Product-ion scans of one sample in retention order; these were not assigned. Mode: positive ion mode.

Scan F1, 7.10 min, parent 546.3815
Product m/z: 543.896,534.888,543.396,544.403,535.384,537.861,537.365,333.188,371.238,163.149,285.278,527.370,227.126,122.112
intensity: 100.0,75.5,69.2,66.6,52.8,40.9,31.4,22.6,22.6,22.0,20.1,18.9,18.2,17.0

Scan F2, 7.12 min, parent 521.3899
Product m/z: 521.384,512.867,513.370,515.345,513.876,515.846,356.257,131.068,177.109,514.371,356.202,203.192,285.276,188.098
intensity: 100.0,42.7,37.0,26.6,15.2,14.7,10.9,10.3,10.3,9.0,8.4,8.2,8.2,7.9

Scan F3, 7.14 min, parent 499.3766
Product m/z: 499.370,490.856,133.085,491.359,493.340,491.862,255.232,494.340,497.425,482.380,497.281,210.118,272.192,482.347
intensity: 100.0,70.9,36.3,33.9,22.2,21.8,19.8,16.5,16.5,15.7,14.9,14.1,14.1,14.1

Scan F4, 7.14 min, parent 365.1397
Product m/z: 365.135,243.100,350.271,296.941,331.267,362.296,119.148,173.129,118.074,219.215,221.130,324.245,363.250,263.165
intensity: 100.0,1.9,1.5,1.5,1.4,1.4,1.4,1.4,1.3,1.3,1.3,1.3,1.3,1.2

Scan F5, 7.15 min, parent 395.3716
Product m/z: 395.367,145.100,159.116,105.069,133.101,173.132,131.085,199.147,117.069,241.195,147.116,119.086,255.210,143.086
intensity: 100.0,16.2,8.8,7.1,7.0,6.2,5.5,4.6,4.1,3.9,3.5,3.3,3.2,2.9

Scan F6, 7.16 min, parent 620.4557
Product m/z: 620.450,365.134,618.438,366.140,323.253,349.260,617.443,267.190,366.223,293.183,311.180,343.227,135.117,212.134
intensity: 100.0,25.9,13.5,13.0,10.7,8.8,7.7,7.5,6.6,6.4,6.4,6.2,5.5,5.3

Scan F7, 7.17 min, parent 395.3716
Product m/z: 145.099,159.116,133.102,213.163,131.086,201.166,107.084,130.075,235.240,241.197,173.133,142.077,119.085,128.064
intensity: 100.0,90.2,58.7,42.1,37.0,30.6,29.4,27.7,24.7,24.7,22.1,20.8,20.4,20.4

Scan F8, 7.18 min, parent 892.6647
Product m/z: 892.657,875.628,638.437,876.625,133.086,221.135,427.202,497.306,637.430,385.150,890.572,163.075,211.090,474.290
intensity: 100.0,8.8,8.2,8.0,7.6,7.6,6.6,5.6,5.6,5.0,5.0,4.8,4.8,4.8

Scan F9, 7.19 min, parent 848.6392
Product m/z: 848.629,831.604,832.612,133.086,807.992,309.182,808.993,97.105,265.168,245.941,329.305,143.113,279.225,177.110
intensity: 100.0,5.6,3.8,3.7,2.7,2.3,1.5,1.5,1.5,1.4,1.4,1.3,1.3,1.2

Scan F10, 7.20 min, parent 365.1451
Product m/z: 363.247,243.100,344.660,249.927,199.166,238.216,305.242,105.036,255.220,274.273,324.261,342.169,95.086,167.140
intensity: 100.0,32.9,16.2,14.5,13.9,13.9,13.9,13.3,13.3,13.3,13.3,13.3,12.7,12.7

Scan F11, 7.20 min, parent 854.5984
Product m/z: 854.588,850.632,851.628,851.613,292.245,562.367,852.631,184.078,427.219,603.456,852.532,148.962,206.085,266.093
intensity: 100.0,23.7,22.7,15.8,14.3,14.3,14.3,12.8,12.3,12.3,12.3,11.8,11.8,11.8

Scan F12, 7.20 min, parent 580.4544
Product m/z: 326.233,578.398,281.247,251.199,308.218,565.423,133.081,324.215,338.190,563.405,104.076,125.025,133.104,327.238
intensity: 100.0,56.0,52.0,42.1,31.6,26.3,25.7,25.0,21.1,21.1,19.7,19.7,19.7,19.1

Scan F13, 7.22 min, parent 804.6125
Product m/z: 311.189,547.405,787.579,293.179,548.409,133.083,294.180,471.239,591.355,353.261,329.203,177.113,788.579,96.056
intensity: 100.0,74.7,69.5,50.0,44.2,38.4,26.3,20.0,19.0,17.4,16.8,15.8,15.3,13.2

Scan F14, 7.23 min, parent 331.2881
Product m/z: 313.273,149.059,239.237,105.033,257.244,314.278,109.101,95.084,123.116,240.241,139.147,311.193,165.164,273.128
intensity: 100.0,92.3,76.4,46.2,30.2,28.3,27.4,20.1,20.1,14.3,10.8,10.5,10.2,10.2

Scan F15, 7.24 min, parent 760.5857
Product m/z: 760.577,743.551,744.550,177.116,265.166,161.116,746.552,133.087,188.104,699.509,293.171,282.180,299.245,594.439
intensity: 100.0,14.2,5.4,4.0,3.7,2.3,2.3,1.9,1.6,1.6,1.5,1.5,1.4,1.4

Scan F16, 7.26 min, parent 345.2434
Product m/z: 345.241,163.075,105.035,164.080,96.091,283.274,118.075,106.033,246.229,301.237,245.222,273.180,240.222,312.013
intensity: 100.0,23.2,13.4,8.5,4.2,4.2,4.0,3.7,3.7,3.6,3.4,3.4,3.3,3.3

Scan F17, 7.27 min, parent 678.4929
Product m/z: 678.485,365.134,337.104,366.137,676.544,674.533,365.259,675.530,432.255,643.010,423.196,244.966,453.325,119.083
intensity: 100.0,52.9,39.9,17.4,10.4,8.9,7.2,6.5,6.3,6.1,5.9,5.6,5.6,5.4

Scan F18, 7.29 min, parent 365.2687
Product m/z: 365.266,243.096,363.288,317.197,327.708,363.766,337.130,151.022,168.983,233.171,273.099,281.179,151.923,177.165
intensity: 100.0,41.7,22.3,13.6,11.6,11.2,10.3,9.9,9.1,9.1,9.1,8.7,8.3,8.3

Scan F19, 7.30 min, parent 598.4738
Product m/z: 326.232,580.453,581.454,327.235,251.199,308.225,240.159,595.432,562.447,97.103,95.085,582.458,279.175,109.102
intensity: 100.0,95.1,44.7,29.7,26.6,24.3,21.4,14.2,14.0,13.2,12.7,11.6,11.4,10.6

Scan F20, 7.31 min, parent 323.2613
Product m/z: 277.213,278.218,321.240,151.111,109.100,243.232,317.195,299.186,281.179,217.146,123.119,135.079,199.148,133.095
intensity: 100.0,27.3,26.6,26.2,17.5,15.7,15.0,14.3,13.6,12.2,11.2,10.8,9.8,9.4

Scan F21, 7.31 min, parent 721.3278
Product m/z: 721.318,177.091,105.034,178.093,378.197,379.280,365.137,578.295,106.037,111.042,717.339,718.371,719.471,506.245
intensity: 100.0,10.2,6.7,5.2,4.8,4.1,3.8,3.1,2.9,2.6,2.4,2.2,2.0,2.0

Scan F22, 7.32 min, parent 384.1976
Product m/z: 384.192,272.067,273.074,317.157,317.198,100.970,337.172,301.142,243.232,290.079,228.076,251.089,299.151,318.203
intensity: 100.0,27.5,4.7,2.2,2.0,2.0,1.8,1.7,1.5,1.5,1.4,1.4,1.3,1.3

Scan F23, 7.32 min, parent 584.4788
Product m/z: 584.472,567.444,568.448,177.111,371.225,285.276,133.085,326.232,566.447,569.454,221.138,344.247,329.301,342.223
intensity: 100.0,57.1,16.5,15.3,14.5,11.6,11.3,10.4,7.4,6.9,5.9,5.7,5.6,5.2

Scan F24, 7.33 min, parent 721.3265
Product m/z: 721.320,177.088,105.033,379.277,178.096,377.190,365.262,241.175,714.000,106.042,232.072,718.366,95.088,400.185
intensity: 100.0,16.6,14.6,12.5,10.8,6.1,5.8,5.5,4.7,4.5,4.5,4.5,4.3,4.3

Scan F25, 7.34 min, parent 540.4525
Product m/z: 523.420,540.445,524.424,327.202,285.278,177.112,133.085,329.304,328.207,525.430,221.138,286.279,479.394,241.251
intensity: 100.0,86.3,46.1,19.5,17.9,17.1,12.0,9.9,9.1,8.7,8.0,6.8,6.8,5.9

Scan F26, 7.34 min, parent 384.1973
Product m/z: 384.193,272.066,123.078,319.155,273.070,133.104,311.240,318.169,382.337,299.159,336.169,157.028,223.166,300.202
intensity: 100.0,26.5,13.6,11.8,10.4,9.7,9.7,9.3,9.0,8.6,8.2,7.9,7.9,7.9

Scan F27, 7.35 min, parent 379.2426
Product m/z: 250.085,232.074,299.154,337.164,334.162,203.072,251.090,278.091,176.061,204.081,377.261,207.131,314.173,105.032
intensity: 100.0,31.3,21.1,19.9,19.1,18.0,18.0,15.2,14.8,13.3,12.5,11.3,10.9,10.2

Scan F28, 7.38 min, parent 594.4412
Product m/z: 594.432,326.231,592.416,324.222,325.315,453.850,340.227,592.463,231.180,119.087,175.109,240.163,415.828,574.450
intensity: 100.0,13.6,11.1,7.5,5.7,5.5,5.4,5.4,5.2,4.8,4.8,4.8,4.6,4.6

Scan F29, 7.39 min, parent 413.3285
Product m/z: 413.323,395.364,393.336,291.186,194.126,237.162,295.231,139.077,228.097,396.383,397.195,411.154,126.985,279.694
intensity: 100.0,3.4,1.7,1.4,1.3,1.3,1.3,1.3,1.2,1.2,1.2,1.2,1.2,1.2

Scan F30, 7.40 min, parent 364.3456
Product m/z: 151.096,347.315,133.087,348.316,243.097,285.285,107.069,145.106,242.136,165.008,321.272,303.234,309.209,120.072
intensity: 100.0,96.5,43.4,24.0,22.5,18.2,15.5,12.8,11.2,10.9,10.5,10.1,10.1,9.7

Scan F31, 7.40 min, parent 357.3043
Product m/z: 163.074,105.034,265.253,247.244,149.138,118.085,355.277,297.294,298.698,144.107,95.086,310.304,129.084,120.092
intensity: 100.0,21.8,19.4,11.5,10.9,10.6,8.5,7.6,7.6,7.4,7.1,7.1,6.8,5.9

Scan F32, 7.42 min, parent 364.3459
Product m/z: 151.096,347.316,243.097,285.282,321.237,327.286,319.196,324.187,282.046,163.077,165.080,155.019,164.970,200.990
intensity: 100.0,78.8,46.5,35.4,33.9,28.3,26.0,24.4,23.6,22.8,20.5,19.7,19.7,19.7

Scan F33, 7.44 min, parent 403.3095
Product m/z: 171.138,172.142,401.232,147.118,179.036,207.990,320.180,403.307,162.135,237.113,151.019,265.247,292.208,340.189
intensity: 100.0,22.0,14.3,5.4,5.0,5.0,4.6,4.6,4.4,4.4,4.2,4.2,4.2,4.2

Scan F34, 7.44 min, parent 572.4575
Product m/z: 326.231,344.243,327.235,308.223,251.201,109.100,298.197,252.203,309.224,572.465,328.241,554.440,233.189,299.209
intensity: 100.0,46.5,27.7,20.2,9.8,7.8,7.6,6.7,5.8,5.3,5.2,4.6,4.0,3.9

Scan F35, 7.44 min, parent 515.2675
Product m/z: 515.262,513.344,227.134,142.936,272.187,245.137,298.221,336.707,143.085,107.090,241.175,133.104,134.102,142.116
intensity: 100.0,10.0,6.9,5.7,4.7,4.1,3.7,3.5,3.3,3.2,3.2,3.1,3.1,3.1

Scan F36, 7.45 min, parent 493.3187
Product m/z: 493.314,413.321,491.364,160.115,252.161,414.382,131.992,225.077,318.714,349.204,381.267,145.098,452.309,475.425
intensity: 100.0,10.1,3.1,2.8,2.7,2.6,2.5,2.5,2.5,2.3,2.3,2.2,2.2,2.2

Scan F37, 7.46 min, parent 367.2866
Product m/z: 365.135,367.282,243.097
intensity: 100.0,27.5,4.3

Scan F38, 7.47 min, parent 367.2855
Product m/z: 365.135,367.282,325.173,345.167
intensity: 100.0,40.1,3.1,3.1

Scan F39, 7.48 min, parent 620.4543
Product m/z: 620.448,618.434,355.184,349.732,366.230,576.419,617.428,326.224,338.109,338.170,414.277,353.307,125.099,163.116
intensity: 100.0,39.9,6.1,4.3,4.3,4.3,4.0,3.8,3.8,3.8,3.8,3.7,3.6,3.6

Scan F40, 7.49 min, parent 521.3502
Product m/z: 521.346,213.137,438.100,518.247,337.232,519.356,119.083,353.203,121.099,133.100,240.129,201.131,107.086,129.059
intensity: 100.0,10.8,8.4,8.2,7.9,7.7,6.5,6.5,6.2,6.2,6.2,6.0,5.5,5.5

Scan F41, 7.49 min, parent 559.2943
Product m/z: 559.289,439.342,309.279,142.937,543.468,195.055,455.336,121.102,263.233,348.250,380.745,245.230,297.164,391.277
intensity: 100.0,4.8,3.9,3.7,3.0,2.9,2.8,2.7,2.6,2.4,2.4,2.2,2.2,2.2

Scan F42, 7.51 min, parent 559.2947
Product m/z: 559.289,309.277,310.281,142.936,557.351,556.404,281.243,308.218,121.099,439.344,543.494,188.105,205.194,300.223
intensity: 100.0,15.2,10.4,7.2,5.7,4.1,3.8,3.8,3.1,3.0,2.9,2.8,2.8,2.7

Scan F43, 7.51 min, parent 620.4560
Product m/z: 620.450,618.434,322.163,324.220,617.440,366.223,368.289,189.160,337.105,618.341,253.213,247.072,353.760,489.052
intensity: 100.0,11.7,9.2,5.8,5.8,5.6,5.4,4.8,4.8,4.8,4.6,4.4,4.4,4.2

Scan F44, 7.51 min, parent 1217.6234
Product m/z: 1217.607,177.091,620.452,895.463,621.440,799.389,1213.661,1000.468,1215.669,293.205,1214.640,117.069,183.100,643.075
intensity: 100.0,15.9,14.5,11.8,9.9,9.0,7.9,7.7,7.4,7.1,7.1,6.8,6.3,6.3

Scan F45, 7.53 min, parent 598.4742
Product m/z: 326.232,344.241,308.220,327.235,580.460,562.438,596.388,251.199,324.216,233.189,252.206,269.211,581.457,230.140
intensity: 100.0,28.5,20.8,20.7,15.5,13.8,9.5,9.1,8.7,6.4,5.0,4.8,4.7,4.5

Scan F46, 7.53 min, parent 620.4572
Product m/z: 620.450,618.430,366.227,365.220,577.453,579.463,617.427,307.200,325.208,291.203,576.432,158.101,290.203,322.154
intensity: 100.0,15.9,9.4,3.1,3.0,3.0,3.0,2.8,2.8,2.7,2.4,2.3,2.3,2.3

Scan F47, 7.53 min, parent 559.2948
Product m/z: 559.287,295.206,298.204,142.937,309.275,539.402,140.026,557.342,205.856,296.181,188.101,508.516,142.057,199.134
intensity: 100.0,16.3,9.6,9.1,8.3,7.4,6.5,6.5,6.2,6.2,5.8,5.8,5.6,5.6

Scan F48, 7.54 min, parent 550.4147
Product m/z: 548.389,547.343,310.237,297.187,280.185,177.160,281.206,121.105,153.099,296.187,307.196,334.212,371.088,421.332
intensity: 100.0,35.5,33.5,23.2,19.4,17.4,17.4,15.5,15.5,15.5,15.5,15.5,15.5,15.5

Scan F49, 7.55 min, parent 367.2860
Product m/z: 365.135,199.025,365.185,217.037
intensity: 100.0,6.8,3.9,3.0

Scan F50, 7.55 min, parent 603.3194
Product m/z: 603.313,326.233,483.367,345.201,308.220,325.206,307.193,251.199,327.235,233.191,568.457,195.061,265.109,586.468
intensity: 100.0,18.3,18.1,10.4,8.6,7.9,7.4,7.0,6.9,6.7,6.3,6.1,6.0,5.9

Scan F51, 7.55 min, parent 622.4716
Product m/z: 622.463,620.449,619.294,325.233,348.212,249.176,291.194,252.189,366.228,545.396,471.293,264.121,269.208,127.076
intensity: 100.0,54.2,9.3,7.3,6.8,5.4,5.4,4.8,4.8,4.8,4.6,4.2,4.2,4.1

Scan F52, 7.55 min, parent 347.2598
Product m/z: 347.255,345.238,254.255,327.299,111.117,165.095,318.675,106.082,271.255,95.082,228.135,105.032,137.126,164.077
intensity: 100.0,12.4,10.5,7.5,6.0,6.0,6.0,5.8,5.6,5.3,4.9,4.7,4.7,4.7

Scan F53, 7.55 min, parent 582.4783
Product m/z: 326.232,501.376,308.222,327.237,233.191,251.199,215.183,502.375,109.103,309.225,344.239,121.099,135.119,133.102
intensity: 100.0,41.4,32.2,24.3,19.5,15.7,13.4,12.4,10.4,8.2,7.5,6.7,6.4,6.3

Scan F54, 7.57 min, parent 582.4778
Product m/z: 326.233,501.376,327.236,308.222,502.381,251.201,269.208,215.184,233.189,568.446,324.211,125.098,280.229,121.099
intensity: 100.0,42.8,21.3,18.7,16.9,14.7,12.4,10.9,8.8,8.1,7.5,7.2,6.8,6.7

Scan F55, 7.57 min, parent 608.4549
Product m/z: 608.449,606.445,310.160,584.403,351.217,308.224,345.262,327.228,605.314,305.698,366.234,127.996,177.134,606.305
intensity: 100.0,16.0,14.7,9.7,8.6,8.1,8.1,7.3,7.3,7.1,7.1,6.8,6.8,6.8

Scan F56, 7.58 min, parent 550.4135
Product m/z: 550.406,548.396,133.104,322.198,261.256,283.210,351.180,298.200,527.993,537.502,119.083,414.323,283.265,284.265
intensity: 100.0,13.6,6.1,5.2,5.0,4.5,4.5,4.4,4.2,4.2,4.1,3.9,3.8,3.8

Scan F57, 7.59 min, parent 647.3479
Product m/z: 647.340,337.104,527.387,287.145,239.086,142.939,528.388,311.163,347.250,483.370,133.102,319.204,214.105,353.150
intensity: 100.0,22.5,22.2,8.6,7.9,7.6,7.1,6.1,6.0,5.7,4.5,4.5,4.2,4.2

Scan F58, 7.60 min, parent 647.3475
Product m/z: 647.339,337.104,527.390,365.136,239.084,338.098,347.253,528.409,391.289,266.122,483.851,326.162,181.999,283.110
intensity: 100.0,30.6,18.1,9.9,7.4,7.0,6.8,6.0,5.8,5.5,5.5,5.3,5.1,4.7

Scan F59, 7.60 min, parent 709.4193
Product m/z: 709.412,365.135,366.135,707.341,271.170,523.566,338.135,581.362,391.273,394.262,173.076,283.267,382.093,417.253
intensity: 100.0,29.1,20.0,6.7,5.9,5.4,4.6,4.4,4.3,4.3,4.1,3.9,3.9,3.9

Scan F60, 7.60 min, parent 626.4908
Product m/z: 626.483,545.399,283.264,546.406,284.267,609.456,624.409,610.503,326.223,285.266,608.499,610.456,611.497,588.465
intensity: 100.0,86.5,85.2,29.4,26.0,20.3,14.9,13.2,12.5,11.5,10.8,10.5,9.5,9.1

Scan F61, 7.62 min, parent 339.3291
Product m/z: 337.104,279.233,233.223,149.130,303.309,261.222,105.032,325.274,243.209,321.303,322.319,151.145,199.174,93.068
intensity: 100.0,19.5,11.6,9.9,9.4,8.2,6.2,6.1,5.6,5.6,5.6,5.3,5.2,4.5

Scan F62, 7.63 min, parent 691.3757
Product m/z: 691.368,365.138,675.399,347.248,591.441,571.424,142.938,572.417,414.297,366.136,689.470,647.409,246.135,284.178
intensity: 100.0,54.0,16.4,15.5,14.2,13.6,12.3,11.7,11.4,10.7,10.4,9.5,8.8,8.8

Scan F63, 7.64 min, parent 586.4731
Product m/z: 326.232,344.242,308.220,327.236,568.453,251.199,569.452,345.244,550.443,569.530,233.192,109.103,252.204,269.215
intensity: 100.0,35.8,26.0,24.5,20.6,12.6,9.7,9.7,9.6,8.0,7.4,6.5,6.3,5.4

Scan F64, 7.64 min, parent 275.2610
Product m/z: 257.246,258.254,201.189,123.120,153.131,159.139,130.854,180.999,149.132,175.149,183.114,111.114,115.075,173.162
intensity: 100.0,19.3,16.0,8.2,7.8,7.8,7.5,7.5,7.2,7.2,6.9,6.5,6.5,6.5

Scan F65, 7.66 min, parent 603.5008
Product m/z: 326.231,344.243,586.466,568.455,327.234,251.196,587.473,324.213,308.221,342.227,551.448,345.241,550.442,107.086
intensity: 100.0,37.5,34.7,29.7,19.6,16.5,13.6,12.9,11.3,9.4,9.4,9.0,8.9,8.1

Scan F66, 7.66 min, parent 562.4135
Product m/z: 307.259,328.248,560.415,215.123,308.263,559.424,320.210,325.198,559.370,303.185,528.399,121.102,205.167,255.239
intensity: 100.0,73.8,68.8,62.3,52.4,52.4,45.9,44.2,44.2,42.6,42.6,41.0,41.0,41.0

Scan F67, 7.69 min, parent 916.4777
Product m/z: 177.091,789.992,677.970,105.033,577.298,377.197,201.110,565.962,321.929,342.918,247.929,319.932,566.937,657.975
intensity: 100.0,81.8,75.8,60.3,40.6,34.7,33.8,33.8,32.4,24.2,23.7,23.3,21.9,20.1

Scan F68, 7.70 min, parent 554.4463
Product m/z: 282.205,300.217,536.433,554.442,372.101,283.210,223.065,371.099,281.052,537.431,225.041,355.065,269.225,284.229
intensity: 100.0,46.9,38.2,25.6,25.0,23.3,20.1,19.5,17.5,17.2,16.1,14.1,13.8,13.5

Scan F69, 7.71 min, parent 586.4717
Product m/z: 326.232,344.241,327.233,308.221,345.246,568.460,251.199,233.190,280.222,123.116,309.225,324.224,121.102,214.148
intensity: 100.0,50.2,36.4,20.2,14.7,13.9,9.5,8.6,7.7,6.5,6.4,5.5,5.2,5.2

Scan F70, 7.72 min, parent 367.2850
Product m/z: 365.135,365.194,243.101,305.249
intensity: 100.0,5.2,3.4,3.2

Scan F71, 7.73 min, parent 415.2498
Product m/z: 415.246,413.368,413.336,317.300,239.238,329.236,331.216,163.080,220.141,399.352,401.224,139.075,297.294,265.163
intensity: 100.0,12.5,10.3,9.0,8.7,8.4,8.4,7.7,7.7,7.7,7.7,7.4,7.4,6.8

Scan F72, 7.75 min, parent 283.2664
Product m/z: 265.251,247.243,121.101,153.128,191.178,139.112,116.105,135.116,125.134,248.241,97.103,107.085,111.119,109.097
intensity: 100.0,83.1,56.2,47.3,47.3,45.5,41.1,41.1,39.3,39.3,38.4,37.5,37.5,33.9

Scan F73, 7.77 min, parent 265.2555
Product m/z: 265.252,247.242,149.132,135.119,248.243,95.086,151.147,121.103,247.203,123.114,207.197,247.284,263.207,107.083
intensity: 100.0,62.2,32.3,17.9,13.5,11.7,9.7,7.3,7.3,7.0,7.0,6.7,6.7,6.5

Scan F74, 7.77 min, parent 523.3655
Product m/z: 523.359,282.201,479.342,270.173,125.089,298.202,135.115,309.280,521.355,91.050,208.139,486.409,188.120,498.499
intensity: 100.0,7.4,6.6,6.5,5.5,5.4,5.2,5.2,4.8,4.2,4.0,3.8,3.4,3.4

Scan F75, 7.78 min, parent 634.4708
Product m/z: 634.465,632.452,366.222,308.220,328.710,327.230,352.191,128.849,135.080,211.142,267.216,105.066,111.079,154.992
intensity: 100.0,12.0,8.4,6.6,4.8,4.6,4.2,4.0,3.9,3.9,3.9,3.7,3.7,3.7

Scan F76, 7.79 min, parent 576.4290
Product m/z: 576.423,574.407,573.394,573.490,283.263,209.104,255.157,95.086,324.218,210.077,412.070,298.208,300.207,437.738
intensity: 100.0,26.1,12.3,8.1,7.4,7.1,7.1,6.9,6.9,6.7,6.7,6.2,6.2,6.2

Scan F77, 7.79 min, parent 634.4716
Product m/z: 634.463,632.466,260.120,321.208,309.272,109.103,143.106,213.114,252.113,377.192,228.161,251.006,279.960,305.251
intensity: 100.0,21.5,15.7,15.0,11.7,9.1,9.1,9.1,9.1,9.1,8.8,8.8,8.8,8.8

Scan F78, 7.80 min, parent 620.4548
Product m/z: 620.449,618.436,364.215,617.531,337.106,336.176,338.104,326.231,313.275,516.569,252.079,291.152,223.042,269.222
intensity: 100.0,17.5,8.3,7.3,7.1,6.3,6.2,5.7,5.6,4.6,4.3,4.1,4.0,4.0

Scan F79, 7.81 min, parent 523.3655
Product m/z: 523.364,521.342,309.275,507.412,457.177,490.368,480.402,282.200,503.352,479.396,121.101,173.131,111.043,209.157
intensity: 100.0,18.0,11.9,11.9,11.2,10.5,10.2,9.9,9.9,9.5,9.2,9.2,8.8,8.2

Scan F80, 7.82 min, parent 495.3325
Product m/z: 495.330,493.353,475.294,493.302,111.079,153.133,239.123,112.089,113.060,119.087,139.113,143.988,237.141,251.038
intensity: 100.0,12.7,4.6,2.7,2.5,2.5,2.3,2.2,2.2,2.2,2.2,2.2,2.2,2.2

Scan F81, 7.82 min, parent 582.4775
Product m/z: 326.230,582.471,308.220,327.235,300.217,344.237,282.204,251.201,298.199,579.393,579.446,580.448,233.189,107.083
intensity: 100.0,22.8,19.7,16.1,11.2,10.7,9.2,8.7,7.8,7.8,7.8,7.0,6.2,6.1

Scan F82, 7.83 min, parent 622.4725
Product m/z: 622.466,620.447,619.435,366.219,327.222,359.241,326.236,311.251,124.994,135.082,262.137,267.141,291.206,343.208
intensity: 100.0,24.3,7.2,5.3,4.6,4.1,3.5,3.3,3.2,3.2,3.1,3.1,2.9,2.9

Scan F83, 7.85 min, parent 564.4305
Product m/z: 564.423,562.411,561.410,308.228,296.183,296.220,561.367,171.109,151.083,195.178,200.866,210.080,291.195,339.189
intensity: 100.0,8.4,5.8,2.3,2.1,2.1,2.0,1.5,1.4,1.4,1.4,1.4,1.4,1.4

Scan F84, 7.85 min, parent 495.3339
Product m/z: 495.328,493.348,455.335,492.384,177.094,237.177,401.227,183.170,477.295,192.181,319.716,105.068,171.031,239.153
intensity: 100.0,25.8,19.4,14.6,10.8,10.8,10.8,9.3,9.3,9.0,9.0,8.6,8.6,8.6

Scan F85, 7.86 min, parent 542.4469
Product m/z: 282.205,300.218,524.430,283.208,207.173,109.100,271.264,254.255,539.420,326.230,189.161,284.211,107.087,235.243
intensity: 100.0,44.2,22.6,22.4,13.9,12.7,12.4,11.1,11.1,9.6,9.2,9.2,9.1,7.3

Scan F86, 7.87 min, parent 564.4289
Product m/z: 564.422,562.408,561.433,308.221,282.203,562.462,127.097,510.526,218.113,298.279,322.200,269.261,283.203,403.344
intensity: 100.0,14.0,12.4,10.9,7.8,7.8,7.0,6.5,6.2,6.2,6.2,6.0,6.0,6.0

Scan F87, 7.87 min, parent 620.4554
Product m/z: 620.448,326.230,344.236,618.440,215.174,617.450,581.482,309.213,327.226,203.178,563.465,141.108,207.101,240.157
intensity: 100.0,29.2,19.0,17.6,15.5,14.1,12.0,10.9,10.9,9.2,9.2,8.5,8.5,8.1

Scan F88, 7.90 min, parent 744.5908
Product m/z: 744.582,728.567,727.549,173.153,742.566,358.036,337.104,177.110,429.266,161.113,742.427,411.364,185.135,213.045
intensity: 100.0,11.6,9.1,7.7,7.0,6.3,6.2,5.6,5.1,4.7,4.6,4.4,4.2,4.2

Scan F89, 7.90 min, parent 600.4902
Product m/z: 326.231,344.243,582.470,251.200,308.223,269.207,327.235,583.476,564.462,309.222,109.100,507.436,565.473,345.242
intensity: 100.0,46.2,40.2,21.9,20.9,19.4,19.4,19.4,18.9,18.7,12.9,11.2,10.1,9.7

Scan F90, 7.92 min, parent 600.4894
Product m/z: 326.232,344.243,308.222,582.473,327.237,583.472,251.200,564.463,600.482,309.224,269.210,233.189,345.245,215.179
intensity: 100.0,26.6,25.7,19.5,16.8,9.8,9.7,8.6,8.3,6.4,5.3,5.0,5.0,4.0

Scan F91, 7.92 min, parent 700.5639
Product m/z: 700.557,683.530,684.536,105.032,133.085,177.112,466.828,319.720,159.138,313.204,173.100,511.228,117.091,336.051
intensity: 100.0,26.0,15.7,13.4,13.1,10.8,9.0,8.5,8.2,8.2,7.9,7.6,7.3,7.3

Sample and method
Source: Homo sapiens
Acquired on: maXis
Material: skin swab
Data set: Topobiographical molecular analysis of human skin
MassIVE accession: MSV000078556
